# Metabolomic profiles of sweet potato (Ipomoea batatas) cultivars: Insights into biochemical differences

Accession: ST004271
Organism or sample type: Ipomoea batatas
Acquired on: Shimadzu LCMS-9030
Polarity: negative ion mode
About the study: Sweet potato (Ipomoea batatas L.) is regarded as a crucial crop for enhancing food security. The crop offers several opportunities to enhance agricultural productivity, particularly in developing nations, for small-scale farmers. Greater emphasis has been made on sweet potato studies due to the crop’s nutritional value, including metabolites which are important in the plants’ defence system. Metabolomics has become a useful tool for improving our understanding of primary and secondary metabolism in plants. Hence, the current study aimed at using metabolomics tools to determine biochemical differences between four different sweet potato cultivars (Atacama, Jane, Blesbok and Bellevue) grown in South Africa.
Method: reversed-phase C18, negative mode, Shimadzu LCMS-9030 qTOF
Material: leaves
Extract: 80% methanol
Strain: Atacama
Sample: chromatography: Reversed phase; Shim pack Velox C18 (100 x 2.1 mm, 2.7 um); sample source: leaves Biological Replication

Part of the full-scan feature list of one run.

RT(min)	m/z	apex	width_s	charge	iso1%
7.55	423.899	1.2e3	2	-	-
7.55	425.649	1.1e3	6	-	-
7.55	425.200	1.1e3	6	-	-
7.55	505.233	2.3e3	4	-	-
7.55	544.151	1.1e3	7	-	-
7.55	424.166	1.1e3	5	3	105
7.55	425.006	1.0e3	7	-	-
7.55	558.147	1.0e3	10	-	-
7.55	564.179	2.6e3	12	-	-
7.55	424.019	1.5e3	3	-	-
7.55	527.303	1.3e3	7	1	51
7.55	425.593	1.2e3	5	-	-
7.55	425.141	1.1e3	6	-	-
7.55	573.182	1.1e3	9	-	-
7.55	424.065	1.1e3	5	-	-
7.56	522.234	1.5e3	10	-	-
7.56	593.168	1.1e3	10	-	-
7.56	425.039	1.1e3	7	-	-
7.56	543.211	2.9e3	12	-	-
7.56	841.516	1.2e3	36	-	-
7.56	424.843	9.9e2	4	-	-
7.57	423.149	1.0e3	3	-	-
7.57	568.176	2.2e3	13	-	-
7.57	424.554	1.4e3	10	-	-
7.57	423.044	1.3e3	3	-	-
7.58	473.269	4.0e3	9	-	-
7.58	423.209	1.8e3	2	-	-
7.58	424.582	1.5e3	11	-	-
7.58	423.883	1.2e3	6	-	-
7.58	136.892	2.4e3	14	-	-
7.58	424.752	1.4e3	11	-	-
7.58	937.484	1.4e3	9	-	-
7.59	571.184	1.7e3	12	-	-
7.59	695.322	1.2e3	7	1	46
7.59	474.272	1.2e3	8	-	-
7.59	424.194	1.1e3	7	-	-
7.59	513.320	9.9e2	8	-	-
7.59	527.217	1.3e3	13	-	-
7.59	423.737	1.5e3	2	-	-
7.60	423.852	1.5e3	3	-	-
